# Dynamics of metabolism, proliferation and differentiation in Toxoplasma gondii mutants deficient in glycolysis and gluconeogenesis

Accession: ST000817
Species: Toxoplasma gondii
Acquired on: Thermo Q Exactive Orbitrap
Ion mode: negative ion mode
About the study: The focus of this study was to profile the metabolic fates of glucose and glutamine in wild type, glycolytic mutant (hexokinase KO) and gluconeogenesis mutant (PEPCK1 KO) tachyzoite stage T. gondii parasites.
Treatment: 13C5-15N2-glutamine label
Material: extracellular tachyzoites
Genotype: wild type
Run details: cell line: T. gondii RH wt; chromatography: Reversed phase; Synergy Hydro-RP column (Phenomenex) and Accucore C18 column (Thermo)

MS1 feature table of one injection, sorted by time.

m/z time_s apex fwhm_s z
855.307 768 5.2e4 9 -
509.170 768 3.7e4 7 -
342.229 768 3.6e4 8 -
817.332 769 7.9e4 10 1
853.308 769 1.2e5 9 -
152.034 771 4.7e4 33 -
476.241 773 5.6e4 5 1
221.082 774 5.0e4 10 -
523.186 776 4.1e4 4 1
453.133 776 5.6e4 10 -
765.263 778 4.4e4 6 1
394.976 778 1.0e5 11 -
463.162 778 5.0e4 10 1
330.980 779 3.8e4 10 -
449.151 780 5.4e4 11 -
229.144 782 2.8e5 6 1
179.071 782 4.1e4 24 -
394.227 785 7.5e4 25 -
269.140 788 7.5e4 6 1
464.165 791 4.4e4 7 -
453.133 791 1.4e5 7 1
492.140 791 5.1e4 5 -
502.173 791 4.8e4 9 1
301.166 791 3.8e4 7 -
463.162 791 1.6e5 7 -
490.143 791 1.1e5 5 -
533.225 792 5.1e4 5 1
327.218 792 4.3e4 16 -
173.118 796 2.8e5 13 -
329.234 797 5.2e4 9 1
547.231 799 9.5e4 7 1
405.123 799 3.8e4 6 -
426.968 799 2.5e5 11 -
537.202 799 1.3e5 11 1
501.225 799 8.6e4 10 1
449.151 799 7.9e4 10 -
586.242 799 3.5e4 11 1
215.009 799 6.9e4 15 -
540.332 799 5.2e4 112 -
415.152 799 5.1e4 6 -
253.145 800 6.3e4 10 -
475.209 800 6.0e4 8 1
295.109 800 1.1e5 6 1
465.180 800 8.8e4 6 -
447.135 801 3.3e5 11 -
429.203 801 8.6e4 6 1
448.138 801 6.9e4 11 -
484.269 802 4.7e4 7 -
221.082 802 2.3e5 11 1
627.282 802 4.2e4 5 -
367.180 803 3.6e4 27 -
227.129 806 1.3e5 8 -
160.051 806 5.3e4 9 -
330.049 807 5.1e4 7 -
830.441 808 4.1e4 6 -
340.213 809 4.6e4 6 -
387.287 809 5.9e4 6 1
315.182 812 1.2e5 7 -
271.228 812 6.0e4 75 -
347.065 812 3.8e4 6 -
166.050 813 3.7e4 40 -
289.106 813 9.0e4 7 1
627.282 813 8.8e4 5 1
221.118 813 5.4e4 6 -
357.094 813 4.0e4 7 -
484.269 815 4.1e4 7 -
351.185 817 3.7e4 25 -
207.102 819 1.2e5 7 -
437.138 819 5.1e4 6 -
447.167 820 9.8e4 6 -
268.801 820 4.4e4 79 -
444.973 820 9.8e4 12 -
251.093 821 1.3e5 9 -
243.160 822 4.0e5 6 1
566.347 824 1.1e5 163 -
183.102 825 4.3e4 18 -
510.265 826 4.5e4 6 1
266.989 829 9.2e4 7 1
165.055 831 7.5e4 13 -
437.138 833 1.2e5 6 1
154.898 834 3.7e4 141 -
447.167 834 1.7e5 6 1
429.081 837 1.2e5 6 1
249.113 839 1.0e5 7 1
209.154 839 7.8e4 6 1
253.145 840 3.2e5 6 1
325.202 840 4.9e4 6 -
398.115 843 6.0e4 13 -
397.112 845 2.4e5 14 -
155.034 848 3.6e4 28 -
191.107 849 3.7e4 10 -
177.091 851 9.4e4 8 1
309.171 855 1.2e5 6 1
329.234 855 3.7e4 9 -
187.133 856 2.8e5 10 1
543.259 857 2.7e5 35 1
549.105 857 8.5e4 6 1
315.001 861 5.1e4 12 -
593.131 861 5.2e4 7 -
494.970 862 9.1e4 13 -
